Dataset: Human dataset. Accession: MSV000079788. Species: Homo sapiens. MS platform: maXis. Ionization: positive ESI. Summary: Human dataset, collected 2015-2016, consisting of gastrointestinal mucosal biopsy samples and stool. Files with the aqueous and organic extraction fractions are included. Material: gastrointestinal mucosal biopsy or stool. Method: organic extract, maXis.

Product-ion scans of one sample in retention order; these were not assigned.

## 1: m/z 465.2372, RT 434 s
153.977	13
161.096	19
167.048	16
180.956	15
203.009	29
219.013	13
253.060	21
294.316	27
309.122	37
310.127	22
325.181	17
327.145	13
333.134	20
338.207	14
345.220	13
353.112	28
379.167	15
409.175	209
410.176	55
463.298	28
463.371	14
465.236	999

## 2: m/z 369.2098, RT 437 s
105.069	67
107.087	188
108.090	37
117.072	104
119.087	999
120.090	103
133.067	199
135.082	130
149.134	31
157.105	32
159.120	111
205.123	34

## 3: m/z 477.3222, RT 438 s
104.123	74
111.039	88
127.999	87
138.936	75
187.009	76
197.042	68
215.086	69
217.005	69
243.139	85
277.176	71
293.180	80
294.154	80
307.206	71
308.322	68
319.042	69
321.215	68
337.172	79
339.296	71
353.013	69
364.860	68
419.309	102
477.324	999

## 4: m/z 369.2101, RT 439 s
91.054	53
105.069	44
107.088	148
117.073	75
119.088	999
120.091	89
133.067	69
135.082	87
136.086	31
157.102	32
159.119	109
160.121	30
205.122	32

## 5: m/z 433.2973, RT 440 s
116.986	128
118.925	103
123.138	113
129.103	121
163.021	158
171.062	108
174.945	128
181.063	111
193.092	118
197.054	111
198.043	116
223.005	104
235.049	115
291.172	106
339.228	207
341.236	115
360.284	111
368.850	116
394.323	104
405.300	111
431.263	158
433.297	999

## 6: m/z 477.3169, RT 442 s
112.999	75
123.080	68
123.115	73
127.039	84
140.069	84
169.082	80
172.979	74
185.092	71
239.957	75
240.105	82
242.021	79
263.145	87
295.106	68
330.117	85
334.168	71
337.156	137
338.162	69
345.202	84
352.176	87
365.309	75
389.333	74
477.316	999

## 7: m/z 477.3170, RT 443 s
95.085	96
123.119	101
131.087	96
133.095	99
149.034	110
163.012	112
165.087	202
169.028	96
172.065	96
184.077	99
246.847	96
293.149	115
295.198	107
323.084	125
337.322	101
343.218	98
359.269	128
391.221	96
415.374	109
437.305	98
475.681	96
477.317	999

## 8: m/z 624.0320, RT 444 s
393.970	33
475.992	33
477.988	58
540.005	123
558.016	39
622.029	999

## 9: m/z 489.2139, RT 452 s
121.066	57
135.119	43
186.936	43
213.033	44
224.129	45
234.185	53
236.007	58
277.964	46
289.069	63
291.959	51
329.194	47
336.745	50
342.136	48
342.160	70
373.395	43
376.150	60
380.957	45
387.210	52
391.080	48
460.330	47
487.355	140
489.213	999

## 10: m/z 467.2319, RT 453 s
70.001	109
104.949	146
120.045	180
135.116	111
137.099	115
146.846	122
162.102	109
169.028	134
258.995	155
263.074	183
264.996	116
294.311	152
294.996	113
298.987	134
319.207	127
334.153	215
348.193	164
353.091	120
367.184	227
411.173	199
423.241	449
467.233	999

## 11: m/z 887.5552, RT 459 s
75.058	104
135.119	105
163.149	135
197.967	108
203.179	142
217.167	104
268.004	189
283.019	494
283.997	268
285.002	126
286.001	216
341.304	417
361.267	116
502.329	122
504.341	146
603.537	176
605.533	106
625.595	111
627.535	999
628.536	380
629.547	368
631.595	163

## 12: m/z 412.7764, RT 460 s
123.082	86
125.004	133
137.130	135
152.093	100
162.950	220
163.018	93
181.028	89
184.073	398
294.850	99
319.195	559
320.199	158
321.185	116
323.231	152
337.204	999
338.209	179
339.219	236
340.220	130
341.197	119
341.234	178
347.225	87
355.215	137
373.226	87

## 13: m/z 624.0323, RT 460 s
393.969	39
455.986	32
475.993	39
477.987	49
540.005	145
558.015	40
622.029	999

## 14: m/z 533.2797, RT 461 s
113.058	54
121.101	56
124.937	50
144.066	51
166.105	62
173.099	48
196.045	67
237.150	54
280.862	52
299.156	58
301.144	50
319.191	77
339.211	50
375.164	55
395.342	70
422.984	55
445.197	56
477.230	50
479.251	50
491.293	51
506.368	50
533.276	999

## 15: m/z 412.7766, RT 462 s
98.985	147
124.999	275
146.962	83
162.945	102
163.016	354
164.998	136
171.042	94
173.055	86
184.072	138
195.017	83
204.055	102
318.165	89
319.192	586
320.198	128
323.236	84
337.204	999
338.205	326
341.205	90
341.238	176
342.237	142
355.211	110
365.235	106

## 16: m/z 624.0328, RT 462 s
393.970	39
455.985	35
475.992	34
477.988	51
540.005	121
558.015	41
622.029	999

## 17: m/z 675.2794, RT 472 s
95.086	66
163.149	55
184.073	724
234.973	59
293.146	73
297.018	57
301.705	56
313.270	115
319.218	52
337.202	74
341.346	70
411.893	55
414.312	60
447.284	53
452.199	52
502.325	98
506.360	81
506.481	63
600.379	65
630.587	52
673.301	52
675.281	999

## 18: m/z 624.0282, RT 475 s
393.966	33
455.984	34
475.991	37
477.984	72
540.000	150
558.010	45
622.024	999

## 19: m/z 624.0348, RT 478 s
393.970	32
413.974	32
455.987	32
475.992	41
477.989	62
540.006	125
558.015	44
622.029	999

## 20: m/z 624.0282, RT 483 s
393.965	45
475.989	34
477.983	49
539.999	136
558.010	50
622.022	999

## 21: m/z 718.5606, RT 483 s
104.105	36
175.075	37
183.902	47
184.072	999
185.073	103
186.105	36
196.107	35
240.031	43
261.108	34
291.053	35
349.224	36
383.246	35
389.105	38
396.959	34
412.772	39
456.495	41
468.446	35
476.960	38
541.752	35
577.512	179
659.449	38
718.560	107

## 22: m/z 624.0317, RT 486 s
393.970	36
477.988	59
540.005	130
558.017	35
622.029	999
624.032	37

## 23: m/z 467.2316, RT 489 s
55.021	92
119.955	133
120.044	441
162.016	98
166.069	91
257.854	91
258.110	92
259.046	92
292.130	239
307.370	94
319.191	100
348.193	999
348.251	171
349.195	132
350.198	100
367.178	106
389.294	95
411.168	144
423.239	337
427.318	98
465.395	137
467.231	584

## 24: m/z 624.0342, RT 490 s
393.970	38
413.976	31
455.985	34
475.992	39
477.988	70
540.005	134
558.017	45
622.029	999
624.030	33

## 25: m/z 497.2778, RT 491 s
124.998	255
130.967	144
137.133	151
140.064	238
153.095	187
167.139	139
181.157	137
184.071	363
195.036	173
207.041	142
212.958	154
273.032	137
277.285	161
278.140	137
293.135	137
356.941	144
375.803	161
441.220	298
442.216	180
475.781	154
477.287	139
497.278	999

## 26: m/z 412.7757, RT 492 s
125.000	199
163.016	333
166.061	119
168.102	89
181.025	78
184.073	105
190.997	82
196.940	79
240.034	80
319.193	479
320.196	132
321.208	93
323.229	145
331.061	90
336.184	79
336.866	80
337.204	999
338.209	294
339.218	110
355.212	162
359.244	92
365.220	85

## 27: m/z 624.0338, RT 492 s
393.972	35
475.992	37
477.987	60
540.005	133
558.015	55
622.029	999

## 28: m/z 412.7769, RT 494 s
115.981	122
118.921	117
120.996	181
124.999	186
154.950	145
163.019	195
174.108	136
184.074	350
185.014	122
195.959	133
207.074	119
224.103	148
243.226	126
249.148	128
302.144	159
316.950	126
319.194	690
323.226	152
337.206	999
338.212	166
341.233	204
355.213	160

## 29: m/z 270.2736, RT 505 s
94.096	36
95.088	54
103.094	37
105.045	43
105.069	44
106.062	35
116.103	113
130.121	68
145.103	38
149.087	41
172.169	36
176.119	40
177.160	36
184.986	46
186.177	44
189.122	36
189.159	38
229.218	39
252.259	44
252.310	42
268.210	35
270.274	999

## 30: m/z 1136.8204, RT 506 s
104.106	33
146.981	224
184.069	76
411.188	37
502.318	32
506.352	35
603.521	72
625.501	177
626.509	92
705.778	38
723.488	35
749.492	329
750.495	203
751.493	40
752.491	32
782.544	49
786.572	35
808.566	999
809.567	416
810.575	178
810.691	32
811.981	37

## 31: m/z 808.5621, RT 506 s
124.998	53
146.979	565
184.070	999
185.072	73
465.228	67
502.314	37
524.301	32
603.517	220
604.523	115
605.528	34
625.500	385
626.503	197
627.513	69
749.491	366
750.489	190
751.489	51
808.563	496

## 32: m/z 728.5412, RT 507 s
95.084	133
184.069	246
247.232	63
263.231	109
266.256	59
279.262	56
287.270	63
294.306	73
295.313	71
306.272	63
307.291	158
308.291	160
336.920	59
337.265	999
338.269	91
339.280	395
340.283	158
365.292	57
390.262	105
392.279	124
587.526	122
591.520	124

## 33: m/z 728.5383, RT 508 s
95.081	61
105.068	58
109.101	91
121.104	58
135.115	67
149.132	68
163.144	62
184.068	190
186.068	58
263.228	116
265.243	66
307.290	62
308.289	70
337.177	62
337.264	999
338.269	168
339.282	296
340.284	64
392.282	200
393.292	59
587.525	116
591.517	73

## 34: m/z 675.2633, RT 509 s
145.104	27
163.107	28
184.069	457
185.077	62
253.181	30
257.801	28
313.268	36
326.207	30
337.191	27
395.111	27
395.700	30
409.169	85
411.180	27
425.136	30
431.801	28
472.138	28
478.058	29
489.583	27
640.056	27
654.300	31
673.297	35
675.265	999

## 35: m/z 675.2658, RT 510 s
80.043	21
184.068	275
204.081	19
234.149	21
235.938	19
283.099	19
284.033	20
289.088	21
313.271	37
337.296	20
385.893	23
393.000	21
409.165	50
447.329	21
471.122	29
472.121	24
554.418	20
599.227	32
605.447	19
655.291	29
673.254	21
675.266	999

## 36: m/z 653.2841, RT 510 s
111.038	140
181.022	307
184.068	167
227.040	273
229.055	154
243.078	156
257.048	205
283.103	280
313.113	393
314.118	187
337.301	384
338.302	219
351.245	136
367.152	371
368.166	242
369.170	999
370.176	188
449.143	233
541.164	239
597.225	335
598.230	350
653.281	821

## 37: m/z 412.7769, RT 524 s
97.105	73
109.100	96
133.093	79
137.000	84
163.014	173
164.024	72
180.956	81
184.075	220
186.993	81
205.018	72
264.268	127
319.195	502
320.198	198
337.203	999
338.204	131
339.212	158
339.239	86
341.238	107
355.222	133
357.235	88
359.243	80
376.318	81

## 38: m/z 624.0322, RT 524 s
455.986	36
475.991	38
477.989	69
540.005	124
558.013	55
622.028	999

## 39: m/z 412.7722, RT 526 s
108.996	113
124.997	163
125.013	124
139.079	113
163.015	196
164.016	158
166.059	130
181.027	122
184.073	121
186.065	127
218.121	113
227.107	136
231.021	118
319.192	845
320.189	272
321.206	158
323.226	133
337.202	999
338.203	255
339.216	264
341.230	236
359.239	212

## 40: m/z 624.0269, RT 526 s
455.983	32
475.989	35
477.983	63
539.999	159
558.010	49
622.023	999
624.027	30

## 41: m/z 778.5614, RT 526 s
117.065	182
119.083	212
121.099	175
123.114	184
143.084	178
146.979	714
147.116	184
155.008	200
184.072	999
307.297	300
339.283	344
358.303	190
385.275	178
387.286	804
388.286	420
392.290	605
577.510	298
578.518	180
592.562	167
599.493	414
637.543	269
723.487	362

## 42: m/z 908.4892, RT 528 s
104.102	180
121.102	113
137.137	117
146.978	122
155.086	117
184.071	364
204.179	109
206.058	106
283.013	328
284.011	188
305.974	999
306.976	307
341.358	117
502.320	195
503.317	114
604.522	206
627.506	117
632.373	170
749.498	113
808.556	127
906.458	109
908.488	430

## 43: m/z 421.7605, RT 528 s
124.998	961
140.983	253
150.979	381
163.012	735
167.033	490
174.988	395
181.023	550
183.022	283
184.070	994
185.003	335
187.006	340
189.001	495
195.033	338
199.023	547
201.015	321
219.009	253
225.037	291
267.079	397
334.164	999
335.157	555
350.177	310
381.186	324

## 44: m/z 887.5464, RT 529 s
83.096	144
95.086	148
111.115	199
163.144	163
184.070	356
204.178	139
268.006	489
269.225	338
283.015	380
283.992	336
337.166	161
341.302	665
342.300	198
361.277	210
507.358	153
603.523	266
627.527	999
628.532	776
629.542	813
630.547	318
631.562	139
885.542	174

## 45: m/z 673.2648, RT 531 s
163.081	75
169.007	106
184.076	48
186.083	55
217.158	48
223.139	53
249.183	52
282.283	47
313.268	52
337.180	52
340.154	54
345.036	66
351.949	58
446.116	51
514.083	77
521.492	47
578.299	66
612.425	47
642.981	47
652.294	48
670.364	55
673.263	999

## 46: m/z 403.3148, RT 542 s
105.067	110
115.966	102
117.960	124
133.972	160
139.960	124
146.105	105
151.997	121
171.137	147
175.118	104
187.106	107
196.964	113
243.938	107
247.932	203
253.199	97
261.143	107
285.201	142
304.226	105
305.232	113
315.994	104
343.165	99
353.955	113
403.314	999

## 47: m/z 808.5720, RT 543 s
146.980	999
184.071	215
465.230	49
603.525	265
604.528	114
625.507	604
626.510	253
627.513	60
749.497	545
750.501	225
751.504	64
808.571	850

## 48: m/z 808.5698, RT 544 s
146.980	999
184.070	248
465.230	48
603.523	263
604.526	113
605.528	33
625.505	619
626.508	251
627.512	53
749.494	424
750.498	163
751.503	50
808.568	434

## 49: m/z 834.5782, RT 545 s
146.979	851
184.071	999
506.344	114
577.507	102
629.539	199
649.506	215
650.505	202
651.520	477
652.523	164
652.577	110
653.527	119
653.591	165
654.607	191
773.497	219
774.496	92
775.504	170
776.516	297
776.575	147
777.570	127
778.591	111
832.565	172
834.583	543

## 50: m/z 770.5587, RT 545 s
95.081	67
121.103	78
132.085	52
146.979	224
184.070	999
203.178	62
267.269	84
280.308	53
337.267	61
341.303	220
342.299	91
563.512	53
565.536	53
627.519	237
629.537	617
630.539	172
631.546	136
633.499	69
633.569	112
711.504	58
712.506	52
731.481	64

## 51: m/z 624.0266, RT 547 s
393.965	40
475.988	35
477.983	54
539.999	135
558.009	50
622.021	999
624.024	36

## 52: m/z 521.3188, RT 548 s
104.105	56
109.100	42
115.076	41
159.104	37
184.070	112
189.022	39
197.969	38
202.996	41
258.942	43
272.128	47
295.193	38
309.294	46
313.201	49
328.305	46
395.101	37
396.153	43
431.246	40
458.916	38
462.714	40
464.249	63
464.319	37
521.318	999

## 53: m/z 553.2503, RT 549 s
119.083	119
153.089	112
163.014	270
164.079	115
170.997	112
185.010	219
195.063	112
198.017	112
199.025	165
207.988	112
225.029	114
276.100	122
289.145	141
327.200	127
335.162	190
366.191	117
375.196	136
417.306	143
419.169	229
506.350	293
507.355	226
553.251	999

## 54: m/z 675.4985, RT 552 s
138.067	96
168.068	88
183.027	99
184.072	183
184.101	86
197.076	82
204.089	97
204.112	81
222.164	115
237.139	81
252.046	89
264.271	84
303.961	82
313.270	96
317.258	81
420.266	100
423.209	82
425.896	95
448.298	81
478.034	91
507.352	84
675.501	999

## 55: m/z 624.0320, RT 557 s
393.969	31
455.985	31
475.993	30
477.989	42
540.005	133
558.015	58
622.029	999

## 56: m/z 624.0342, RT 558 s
393.972	33
455.986	32
475.992	31
477.989	60
540.005	122
558.016	40
622.029	999

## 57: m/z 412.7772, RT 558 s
110.973	136
125.000	195
136.999	200
161.137	122
163.016	269
174.924	115
181.025	220
186.081	111
209.086	113
226.071	124
260.129	115
264.267	220
319.192	353
320.195	147
320.300	115
323.222	189
329.804	126
337.206	999
338.205	195
341.210	118
355.210	115
359.243	113

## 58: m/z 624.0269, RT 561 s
393.964	34
475.986	36
477.983	54
539.998	129
558.010	46
622.021	999

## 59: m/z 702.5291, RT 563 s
123.110	77
135.113	109
184.070	270
238.057	78
239.228	86
265.246	68
266.281	201
279.262	254
282.273	75
313.268	278
314.271	67
336.166	104
339.282	999
340.286	302
355.176	65
364.255	217
365.255	86
390.267	151
391.270	104
420.283	70
561.516	170
563.529	70

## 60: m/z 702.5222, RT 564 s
95.083	64
99.075	60
109.100	83
111.116	88
121.097	91
135.113	199
163.146	70
184.068	625
247.234	83
265.246	163
266.277	107
279.259	152
313.263	231
334.160	68
336.166	130
339.280	999
340.283	301
364.253	107
438.279	77
462.280	64
563.523	136
700.337	76

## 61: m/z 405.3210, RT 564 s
109.098	76
113.133	95
122.058	61
142.971	76
151.074	73
157.009	61
166.055	63
175.141	71
184.068	999
185.076	128
196.007	71
252.147	72
262.246	62
263.099	73
264.259	379
265.265	79
319.976	63
339.216	108
349.219	67
353.194	64
369.138	67
388.038	67

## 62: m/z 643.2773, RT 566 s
115.963	63
116.959	60
163.060	55
167.029	84
170.076	59
184.067	54
202.987	50
213.923	50
231.932	91
236.938	50
253.270	59
260.069	54
264.311	56
281.900	52
305.124	54
349.270	49
370.333	52
415.305	54
453.269	50
492.602	52
603.528	65
643.278	999

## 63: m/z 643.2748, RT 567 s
115.967	82
121.028	82
123.105	111
156.988	98
165.023	101
184.068	424
195.101	82
195.911	124
208.064	103
210.934	82
236.934	107
253.272	90
280.282	80
301.287	83
373.198	82
453.249	84
482.762	91
501.311	87
619.841	93
641.381	86
641.530	124
643.279	999
